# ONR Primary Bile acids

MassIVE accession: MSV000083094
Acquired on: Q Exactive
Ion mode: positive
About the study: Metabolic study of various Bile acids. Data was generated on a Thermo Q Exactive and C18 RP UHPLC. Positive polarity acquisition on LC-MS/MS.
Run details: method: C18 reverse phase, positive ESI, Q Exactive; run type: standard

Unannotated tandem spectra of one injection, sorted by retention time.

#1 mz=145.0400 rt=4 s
(62.9295,7),(84.9599,11),(97.0077,8),(102.9705,4),(103.9559,4),(120.9810,2),(121.9663,43),(122.0193,100)

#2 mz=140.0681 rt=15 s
(74.0967,59),(80.9481,69),(82.9451,71),(114.0890,5),(140.0683,100)

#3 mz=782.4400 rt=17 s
(80.9481,100),(82.9451,29),(138.9065,12),(140.9035,9),(196.8652,38),(198.8624,38),(200.8594,7),(254.8238,34),(256.8208,59),(258.8180,25),(312.7822,6),(314.7789,13),(316.7759,9),(370.7423,3),(372.7394,9),(374.7345,10),(430.6961,11),(432.6934,13),(434.6912,3),(490.6535,5)

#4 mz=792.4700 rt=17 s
(80.9481,100),(82.9451,34),(96.9220,15),(138.9066,11),(140.9038,11),(196.8651,32),(198.8623,35),(200.8592,8),(206.8937,8),(208.8924,6),(254.8239,27),(256.8209,56),(258.8176,22),(314.7786,7),(316.7768,7),(370.7407,2),(372.7395,9),(374.7364,8),(430.6974,8),(432.6949,7),(490.6517,5)

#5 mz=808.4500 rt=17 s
(80.9481,89),(82.9450,34),(96.9220,100),(98.9191,49),(112.8960,8),(138.9064,9),(140.9028,6),(196.8651,21),(198.8625,9),(206.8944,17),(244.8706,25),(246.8681,9),(254.8240,34),(256.8204,27),(258.8182,9),(270.7982,9),(272.7950,24),(274.7913,6),(302.8293,30),(304.8260,29),(362.7833,7),(448.6696,6)

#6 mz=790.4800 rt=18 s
(80.9481,100),(82.9450,31),(96.9219,9),(138.9069,15),(140.9034,4),(196.8655,33),(198.8623,29),(200.8598,10),(206.8942,13),(208.8914,3),(254.8234,41),(256.8206,57),(258.8197,18),(260.8157,3),(314.7799,5),(316.7772,3),(317.6937,3),(372.7390,9),(374.7322,3),(430.6967,10),(432.6909,3),(440.7275,3)

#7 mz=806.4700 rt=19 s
(75.0890,5),(80.9481,100),(82.9453,16),(96.9219,41),(98.9189,8),(162.1689,6),(244.8707,8),(302.8287,26),(362.3492,7)

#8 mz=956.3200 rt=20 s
(80.9480,100),(82.9452,29),(127.1060,7),(193.9060,7),(196.8660,28),(198.8620,31),(218.9944,6),(222.2839,6),(254.8225,53),(256.8207,51),(392.3144,6),(580.2153,7),(756.3059,8)

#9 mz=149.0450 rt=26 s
(73.0471,7),(75.0263,6),(89.9399,3),(90.9033,100),(91.0575,29),(93.0367,13),(107.9504,5),(108.9139,15),(125.9612,6),(126.9247,7),(130.9667,5),(131.9298,39),(149.0449,65)

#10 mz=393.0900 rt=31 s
(79.9559,2),(120.0809,4),(182.0026,36),(185.0029,8),(200.0130,32),(209.9975,7),(228.0081,100),(229.0121,4),(246.0187,71),(294.8421,9)

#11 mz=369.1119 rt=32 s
(56.9653,35),(72.9601,3),(176.0385,9),(178.0540,7),(183.0324,4),(192.0324,2),(194.0489,7),(196.0651,3),(201.0437,3),(204.0331,8),(208.0262,2),(222.0440,100),(223.0468,3),(240.0544,55),(240.0773,3),(351.1014,7),(369.1125,55)

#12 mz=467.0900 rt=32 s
(154.9421,7),(172.9523,17),(190.9636,11),(222.0443,8),(240.0544,4),(256.9879,9),(274.9989,9),(283.9974,2),(302.0098,100),(320.0216,10)

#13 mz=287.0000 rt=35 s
(78.0944,5),(130.9790,61),(146.9741,25),(148.9898,66),(187.0061,8),(189.0206,6),(205.0155,39),(207.0313,100),(226.8939,9),(228.9561,34),(268.8901,7),(286.9976,88)

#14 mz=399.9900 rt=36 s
(118.8492,5),(120.0804,5),(172.9521,30),(190.9618,8),(256.9884,7),(275.0008,6),(302.0101,100),(320.0215,10)

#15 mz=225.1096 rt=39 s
(118.9729,3),(130.9792,4),(134.9039,32),(135.9048,4),(148.9901,14),(180.9833,3),(192.1262,3),(194.9145,3),(205.0170,5),(207.0314,19),(207.0989,11),(214.9152,12),(225.1101,100)

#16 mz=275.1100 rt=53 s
(82.1024,5),(163.1915,6),(172.9522,22),(190.9620,9),(252.9198,25),(256.9008,6),(270.9301,14),(275.1102,100)

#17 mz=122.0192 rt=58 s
(55.9349,1),(56.9653,1),(62.9295,8),(72.9375,7),(78.9971,2),(79.0180,2),(79.0545,1),(80.9305,1),(80.9928,1),(88.0233,1),(90.9476,5),(93.0700,1),(95.0494,1),(97.0077,23),(99.0034,5),(104.0087,2),(105.0334,1),(108.9580,3),(113.9636,1),(116.9662,7),(120.0235,1),(122.0193,100)

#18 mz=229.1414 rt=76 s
(56.0111,5),(62.9215,6),(84.9600,10),(108.8669,7),(113.9820,7),(138.9053,9),(155.9587,7),(167.8211,9),(172.9522,10),(188.9237,11),(193.1515,8),(193.9307,10),(198.9834,8),(205.9275,17),(206.8904,9),(229.1416,100)

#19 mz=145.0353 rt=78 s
(62.9295,7),(84.9599,10),(97.0077,10),(102.9703,2),(103.9556,4),(118.9676,2),(121.9662,46),(122.0193,100)

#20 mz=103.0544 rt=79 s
(56.9653,10),(58.0657,9),(62.9295,20),(71.9522,8),(78.9973,11),(84.0444,3),(84.9598,45),(97.0077,100),(99.0034,3),(103.0543,13)

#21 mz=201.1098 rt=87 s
(113.0814,5),(155.9748,25),(159.9467,4),(177.9560,32),(178.9693,23),(183.0635,4),(201.1099,100)

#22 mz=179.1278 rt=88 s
(50.9015,2),(119.0492,12),(120.0809,100),(121.0649,3),(137.9875,4),(140.9511,3),(144.0361,2),(150.9801,3),(155.9749,10),(156.9703,2),(172.9525,5),(174.9850,4)

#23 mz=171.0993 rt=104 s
(89.9400,3),(90.9034,26),(107.9506,8),(108.9136,3),(122.0197,2),(125.9609,16),(130.9662,14),(131.9297,21),(131.9745,2),(136.9312,2),(148.9773,52),(149.9405,100),(149.9853,2),(150.0142,6),(154.9418,8),(167.9510,12)

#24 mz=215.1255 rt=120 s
(74.0967,3),(84.9597,16),(102.9702,2),(112.9885,2),(120.9806,2),(134.9038,9),(157.0261,8),(158.9275,3),(176.9382,15),(186.9210,2),(194.9483,4),(204.9333,8),(215.1259,100)

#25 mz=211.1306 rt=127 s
(51.8934,2),(58.0017,2),(70.0655,5),(84.9597,5),(158.9023,2),(170.9141,16),(187.9166,17),(188.9240,76),(193.9302,77),(205.9284,21),(206.9320,15),(211.1295,100)

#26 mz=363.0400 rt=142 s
(84.9598,7),(180.0445,8),(198.0551,4),(208.0396,25),(226.0512,14),(231.9969,3),(278.0122,2),(317.0380,9),(335.0479,25),(353.0590,100),(354.0645,4),(363.0440,53)

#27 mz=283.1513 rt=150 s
(206.0403,10),(265.1406,37),(283.1513,100)

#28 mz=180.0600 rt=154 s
(56.9653,3),(66.0436,3),(72.9375,6),(83.9744,3),(88.9528,4),(90.9477,5),(111.9692,3),(113.9641,6),(116.9720,18),(131.9743,7),(133.9534,3),(134.0125,4),(144.0808,14),(155.9749,4),(156.9691,24),(174.9857,6),(180.0576,100)

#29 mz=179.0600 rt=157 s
(62.9669,1),(72.9375,1),(88.0216,4),(91.0542,2),(102.9483,1),(113.9641,1),(119.0491,8),(133.9540,1),(137.0954,1),(140.9513,2),(155.9750,6),(156.9701,7),(164.0403,6),(172.9526,8),(179.0638,100)

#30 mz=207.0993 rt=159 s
(66.8900,6),(84.9596,30),(116.0533,11),(149.0598,14),(184.9205,14),(189.8910,7),(202.9304,9),(202.9619,7),(207.0989,100)

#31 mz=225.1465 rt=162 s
(69.0704,4),(91.9538,4),(134.9040,18),(135.9058,6),(214.9150,4),(225.1462,100)

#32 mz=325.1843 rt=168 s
(62.0321,2),(71.9395,2),(81.0245,2),(95.0217,8),(138.0274,22),(155.0535,4),(193.1192,3),(206.9301,2),(210.1463,40),(219.8891,2),(265.1526,17),(325.1851,100)

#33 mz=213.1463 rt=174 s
(65.9054,4),(84.9603,8),(88.0759,10),(118.0803,5),(121.0200,5),(131.9306,21),(141.0009,7),(149.9407,64),(167.0053,36),(190.9223,8),(213.1455,100)

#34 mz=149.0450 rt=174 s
(71.9294,1),(72.9372,1),(73.0471,11),(75.0262,8),(81.0001,1),(89.9398,3),(90.9033,10),(91.0574,39),(93.0367,20),(93.0699,1),(105.9632,1),(107.0854,1),(107.9504,7),(108.0444,1),(121.0286,1),(122.0192,1),(125.9609,10),(130.9666,9),(131.9300,4),(132.0803,1),(133.0120,5),(149.0450,100)

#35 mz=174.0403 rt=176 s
(59.0497,7),(90.9032,34),(92.9002,25),(110.9109,5),(131.9297,8),(131.9743,4),(132.9634,4),(133.9270,21),(148.9771,5),(149.9405,73),(149.9849,5),(150.0143,16),(150.9415,16),(150.9738,14),(151.0244,8),(151.9376,100),(154.1854,4),(154.9906,4),(167.9500,12),(168.9842,94),(169.0347,81),(169.9482,19)

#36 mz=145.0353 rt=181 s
(56.9653,14),(62.9295,14),(84.9598,7),(97.0077,8),(102.9705,3),(103.9556,6),(104.0085,2),(119.0015,4),(121.9662,84),(122.0193,100),(137.0120,4)

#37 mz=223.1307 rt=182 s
(63.9998,2),(68.0828,2),(84.9599,12),(132.9035,4),(155.9748,5),(158.8192,2),(176.9801,9),(177.9574,3),(185.7734,2),(199.9973,4),(223.1306,100)

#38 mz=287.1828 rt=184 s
(118.8518,6),(208.8828,6),(226.8950,12),(254.8893,7),(264.8738,13),(265.1316,6),(287.1833,100)

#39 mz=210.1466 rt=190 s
(55.9272,5),(58.0545,6),(73.9245,6),(84.9599,34),(102.9702,7),(149.0928,6),(151.0392,7),(186.9194,16),(186.9657,9),(187.9190,8),(188.0969,6),(204.9309,13),(205.9294,14),(210.1463,100)

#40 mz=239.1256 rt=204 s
(50.9541,1),(84.9599,11),(102.9703,2),(109.9557,1),(120.9810,2),(136.9047,4),(158.9733,2),(161.2013,2),(168.9641,2),(178.1350,2),(181.0835,3),(209.1153,6),(216.9161,7),(239.1255,100)

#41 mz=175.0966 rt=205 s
(59.0496,40),(92.9003,32),(99.9859,2),(125.0026,2),(133.9270,24),(149.0108,2),(151.9376,100),(152.9381,2),(157.1606,2),(169.9485,12)

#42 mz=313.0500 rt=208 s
(58.0609,3),(84.9599,13),(86.0149,3),(102.0111,4),(124.0871,38),(142.0056,17),(164.8039,3),(186.0324,3),(189.9719,24),(192.9107,5),(204.0440,100),(210.9208,4),(211.0976,4),(248.9008,19),(266.9113,14),(313.0517,70)

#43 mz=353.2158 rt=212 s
(50.0699,4),(59.0496,7),(90.9729,4),(95.0219,8),(138.0277,22),(145.0662,4),(155.0543,6),(188.0351,5),(230.1400,5),(238.1776,40),(293.1833,19),(318.2748,5),(341.1223,5),(353.2171,100)

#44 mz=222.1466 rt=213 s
(58.0658,7),(84.9599,25),(158.9519,5),(176.9816,8),(199.9973,11),(222.1467,100)

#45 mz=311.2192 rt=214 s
(123.0415,5),(311.2191,100)

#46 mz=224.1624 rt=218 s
(63.9146,6),(69.0864,6),(103.0327,6),(114.9290,8),(133.9056,7),(134.9036,16),(155.9745,12),(159.9691,12),(177.9561,8),(200.9718,9),(214.2226,8),(224.1624,100)

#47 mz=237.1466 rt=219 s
(83.0011,5),(121.0807,5),(134.9038,6),(172.9523,5),(177.0891,7),(190.9631,5),(195.0878,9),(213.9417,5),(237.1463,100)

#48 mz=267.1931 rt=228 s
(83.0620,4),(84.9603,6),(165.9636,5),(235.9161,5),(249.7202,5),(267.1933,100)

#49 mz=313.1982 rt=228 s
(84.9600,8),(115.0367,5),(192.9107,9),(210.9216,5),(230.1393,6),(248.9005,29),(266.9113,35),(313.1985,100)

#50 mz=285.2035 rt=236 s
(61.0738,5),(151.8508,7),(163.0386,12),(194.1996,7),(217.0129,7),(285.2030,100)

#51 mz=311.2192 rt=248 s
(52.1385,6),(55.5471,5),(79.6920,5),(83.1583,7),(311.2196,100)

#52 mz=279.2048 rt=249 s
(84.9599,5),(88.0236,4),(95.1047,4),(124.0872,8),(127.1034,4),(156.0111,4),(193.9225,4),(199.0248,4),(204.0443,19),(223.9890,4),(256.8828,5),(279.2044,100)

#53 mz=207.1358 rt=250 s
(66.9480,7),(75.0861,6),(84.9599,100),(99.9838,6),(102.9702,37),(115.9645,60),(120.9812,12),(125.9869,11),(133.9748,33),(139.9205,7),(143.9970,49),(147.0810,6),(149.0602,16),(184.9199,12),(184.9694,8),(202.9609,8),(203.0607,11),(207.1369,97)

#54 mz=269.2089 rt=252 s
(71.0681,2),(72.9375,2),(104.0830,2),(199.9220,2),(269.2089,100)

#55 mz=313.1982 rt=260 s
(53.9865,2),(80.0442,2),(84.9599,4),(87.1223,3),(192.9113,7),(210.9223,3),(248.9003,24),(266.9106,22),(271.1515,12),(313.1987,100)

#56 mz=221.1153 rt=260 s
(56.9280,5),(64.9496,5),(82.0954,6),(84.9600,84),(90.9767,10),(102.9705,14),(120.9812,12),(125.0286,6),(138.9593,9),(156.9700,100),(216.0913,7),(221.1148,11)

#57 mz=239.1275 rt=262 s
(59.0499,20),(82.0325,19),(82.1122,22),(84.9600,100),(91.9562,19),(102.9704,33),(136.9044,34),(169.0146,21),(181.0835,34),(216.9152,44),(239.1255,45)

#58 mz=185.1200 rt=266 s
(57.0340,6),(69.9234,3),(83.0856,4),(84.9599,100),(86.0970,5),(102.9705,34),(120.9652,5),(120.9811,16),(122.8549,4),(134.0125,6),(143.9970,8),(152.1441,4),(162.0076,34),(168.1880,4),(180.0179,5)

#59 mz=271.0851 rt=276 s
(56.9653,6),(84.9598,100),(102.9703,23),(161.9711,6),(174.9008,8),(192.9101,60),(210.9214,34),(220.9057,13),(229.0748,10),(238.9147,12),(243.0903,8),(248.9011,33),(257.8008,6),(261.1011,11),(266.9111,28),(271.0852,34)

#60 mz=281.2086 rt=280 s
(58.9527,3),(112.1220,2),(235.0620,4),(240.0686,7),(255.1922,3),(258.0790,41),(259.0871,3),(281.2083,100)

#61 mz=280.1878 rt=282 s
(84.9600,5),(211.0847,4),(251.8444,5),(258.0796,17),(274.8513,6),(280.1879,100)

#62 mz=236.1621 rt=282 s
(62.0673,4),(78.0323,5),(84.9601,8),(128.0252,5),(169.9177,5),(195.0881,28),(236.1622,100)

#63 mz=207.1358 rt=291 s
(64.0536,6),(84.9598,100),(102.9703,31),(115.9641,82),(116.0530,7),(120.9808,12),(125.9861,9),(133.9747,41),(143.9967,64),(149.0601,22),(184.0022,10),(207.1367,8)
